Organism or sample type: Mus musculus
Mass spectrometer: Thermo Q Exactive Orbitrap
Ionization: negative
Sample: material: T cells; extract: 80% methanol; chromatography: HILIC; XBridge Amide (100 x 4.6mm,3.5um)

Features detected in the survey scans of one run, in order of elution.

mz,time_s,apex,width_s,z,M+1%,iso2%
181.072,685,1.2e5,25,-,-,-
139.976,685,1.0e5,18,-,-,-
548.898,685,1.0e5,12,-,-,-
392.880,685,9.7e4,15,-,-,-
227.033,685,9.5e4,18,-,-,-
354.925,685,8.4e4,15,-,-,-
149.065,685,7.5e4,57,-,-,-
550.877,685,7.2e4,13,-,-,-
110.899,685,5.8e4,23,-,-,-
410.910,685,5.5e4,13,-,-,-
108.902,685,5.5e4,40,-,-,-
158.982,685,4.5e4,10,-,-,-
648.856,685,4.4e4,12,-,-,-
286.890,685,4.3e4,10,-,-,-
646.878,685,4.0e4,7,-,-,-
118.899,685,3.5e4,40,-,-,-
119.000,685,3.4e4,69,-,-,-
700.985,685,3.0e4,10,-,-,-
162.957,687,1.2e5,20,-,-,-
89.015,687,1.2e5,71,-,-,-
452.901,687,1.2e5,17,-,-,-
217.012,687,1.1e5,17,-,-,-
156.968,687,9.5e4,20,-,-,-
144.973,687,7.2e4,17,-,-,-
172.986,687,6.5e4,20,-,-,-
165.067,687,5.2e4,27,-,-,-
664.110,687,4.8e4,18,-,-,-
127.884,687,4.2e4,45,-,-,-
89.113,689,2.3e5,10,-,-,-
89.002,689,2.3e5,27,-,-,-
156.937,689,2.1e5,12,-,-,-
157.003,689,9.3e4,18,-,-,-
186.017,689,7.5e4,22,-,-,-
227.059,689,6.7e4,18,-,-,-
230.062,689,5.8e4,17,-,-,-
160.993,689,5.5e4,18,-,-,-
97.977,689,4.9e4,17,-,-,-
162.077,690,4.1e5,729,-,-,-
130.082,690,4.0e5,88,-,-,-
156.996,690,3.2e5,23,-,-,-
89.047,690,1.9e5,22,-,-,-
346.056,690,1.4e5,25,-,-,-
392.938,690,1.3e5,8,-,-,-
416.022,690,9.5e4,132,-,-,-
221.031,690,7.1e4,17,-,-,-
168.991,690,6.7e4,8,-,-,-
180.038,690,6.0e4,22,-,-,-
252.109,690,5.4e4,20,-,-,-
229.012,690,5.3e4,20,-,-,-
69.009,690,3.4e4,28,-,-,-
294.960,692,3.4e5,7,-,-,-
434.948,692,2.8e5,7,-,-,-
210.028,692,1.8e5,8,-,-,-
89.030,692,1.2e5,40,-,-,-
197.049,692,1.0e5,15,-,-,-
130.097,692,9.1e4,35,-,-,-
278.929,692,8.0e4,8,-,-,-
130.105,692,7.8e4,8,-,-,-
360.932,692,6.3e4,7,-,-,-
146.082,692,6.0e4,8,-,-,-
238.093,692,3.8e4,20,-,-,-
142.041,692,3.3e4,12,-,-,-
120.016,692,2.5e4,8,-,-,-
119.017,694,3.7e5,35,-,-,-
333.059,694,2.6e5,17,-,-,-
376.964,694,2.3e5,7,-,-,-
516.951,694,1.4e5,7,-,-,-
269.005,694,1.2e5,20,-,-,-
196.983,694,1.2e5,10,-,-,-
458.966,694,1.2e5,5,-,-,-
598.954,694,9.2e4,7,-,-,-
119.039,694,7.6e4,52,-,-,-
117.069,694,6.9e4,189,-,-,-
214.949,694,6.3e4,8,-,-,-
587.030,694,5.4e4,7,-,-,-
232.010,694,4.9e4,8,-,-,-
500.977,695,4.0e5,10,-,-,-
89.016,695,1.3e5,10,-,-,-
296.952,695,1.2e5,18,-,-,-
130.070,695,8.5e4,25,-,-,-
171.007,695,6.8e4,38,-,-,-
89.036,695,6.6e4,13,-,-,-
224.104,695,5.7e4,44,-,-,-
360.990,697,3.9e5,26,-,-,-
140.997,697,3.7e5,12,-,-,-
442.993,697,2.1e5,30,-,-,-
508.964,697,1.3e5,23,-,-,-
190.108,697,8.6e4,62,-,-,-
86.025,697,4.0e4,44,-,-,-
322.995,699,2.8e5,21,-,-,-
664.985,699,1.6e5,33,-,-,-
82.003,699,1.5e5,8,-,-,-
568.986,699,9.8e4,34,-,-,-
582.981,700,2.9e5,15,-,-,-
141.195,700,2.6e5,15,-,-,-
221.067,700,1.2e5,83,-,-,-
378.956,700,1.0e5,10,-,-,-
828.994,700,9.9e4,16,-,-,-
178.973,700,8.9e4,18,-,-,-
320.971,700,7.9e4,20,-,-,-
486.984,700,6.9e4,13,-,-,-
460.959,700,6.7e4,13,-,-,-
141.004,702,3.5e5,8,-,-,-
590.968,702,2.3e5,28,-,-,-
754.979,702,1.9e5,49,-,-,-
89.029,702,1.5e5,7,-,-,-
351.008,702,8.8e4,21,-,-,-
90.031,702,4.3e4,30,-,-,-
322.000,704,3.6e5,26,-,-,-
200.972,704,2.8e5,62,-,-,-
213.075,705,2.1e5,74,-,-,-
146.983,705,1.9e5,38,-,-,-
157.087,705,1.1e5,290,-,-,-
241.119,705,5.1e4,15,-,-,-
672.972,707,2.1e5,30,-,-,-
97.026,707,7.6e4,25,-,-,-
433.011,707,6.6e4,25,-,-,-
130.243,709,2.5e5,16,-,-,-
140.992,709,1.8e5,20,-,-,-
836.984,709,1.6e5,49,-,-,-
88.937,709,1.4e5,7,-,-,-
524.995,709,1.4e5,18,-,-,-
293.061,709,9.4e4,11,-,-,-
814.023,709,7.0e4,20,-,-,-
129.005,709,6.1e4,11,-,-,-
731.015,710,4.6e5,69,-,-,-
141.369,710,1.9e5,11,-,-,-
304.462,710,1.2e5,18,-,-,-
173.032,710,9.7e4,20,-,-,-
223.060,710,7.3e4,25,-,-,-
542.961,710,6.9e4,21,-,-,-
735.010,712,1.3e5,26,-,-,-
126.056,712,7.0e4,18,-,-,-
253.217,713,1.1e5,126,-,-,-
592.029,713,5.4e4,10,-,-,-
172.031,715,4.5e5,74,-,-,-
746.989,715,2.3e5,7,-,-,-
82.003,715,2.3e5,13,-,-,-
233.104,715,2.1e5,303,-,-,-
91.030,715,1.8e5,34,-,-,-
653.004,715,1.6e5,16,-,-,-
694.009,715,1.5e5,51,-,-,-
153.067,715,1.2e5,15,-,-,-
732.020,715,1.1e5,41,-,-,-
444.985,717,3.4e5,66,-,-,-
157.012,717,3.3e5,72,-,-,-
211.059,717,2.6e5,56,-,-,-
308.031,717,1.3e5,57,-,-,-
705.990,717,1.1e5,18,-,-,-
210.008,717,9.3e4,25,-,-,-
418.040,717,9.2e4,36,-,-,-
206.004,717,9.1e4,23,-,-,-
269.248,717,8.1e4,54,-,-,-
210.038,718,3.4e5,48,-,-,-
764.032,718,1.2e5,38,-,-,-
281.249,718,1.1e5,31,-,-,-
386.993,718,6.8e4,16,-,-,-
222.672,720,3.5e5,10,-,-,-
129.932,720,2.3e5,8,-,-,-
208.083,720,1.9e5,256,-,-,-
650.015,720,1.5e5,48,-,-,-
199.078,720,1.3e5,67,-,-,-
239.015,720,1.0e5,30,-,-,-
223.372,720,9.8e4,8,-,-,-
132.094,720,9.7e4,72,-,-,-
304.963,720,7.3e4,21,-,-,-
813.020,722,2.5e5,51,-,-,-
213.094,722,2.1e5,69,-,-,-
426.022,722,1.8e5,16,-,-,-
156.028,723,2.6e5,72,-,-,-
89.028,723,2.0e5,11,-,-,-
690.998,723,1.9e5,46,-,-,-
184.023,723,1.3e5,41,-,-,-
201.038,723,1.3e5,39,-,-,-
446.982,723,1.3e5,69,-,-,-
227.202,723,1.0e5,20,-,-,-
292.011,723,1.0e5,26,-,-,-
828.993,723,8.3e4,10,-,-,-
336.037,725,1.5e5,44,-,-,-
123.056,725,1.3e5,578,-,-,-
130.071,725,9.3e4,8,-,-,-
223.011,727,4.7e5,39,-,-,-
222.981,727,1.2e5,69,-,-,-
530.006,727,1.2e5,29,-,-,-
226.119,727,8.7e4,41,-,-,-
769.026,727,7.6e4,20,-,-,-
282.975,728,3.0e5,56,-,-,-
750.985,728,1.1e5,26,-,-,-
448.004,728,8.3e4,16,-,-,-
230.047,728,6.5e4,11,-,-,-
155.033,730,1.2e5,33,-,-,-
787.994,730,8.7e4,18,-,-,-
389.005,730,7.1e4,28,-,-,-
82.003,733,2.6e5,16,-,-,-
657.500,733,1.8e5,36,-,-,-
203.033,733,1.7e5,61,-,-,-
185.043,733,1.6e5,67,-,-,-
182.013,733,1.2e5,39,-,-,-
204.028,733,1.1e5,46,-,-,-
187.109,733,9.4e4,31,-,-,-
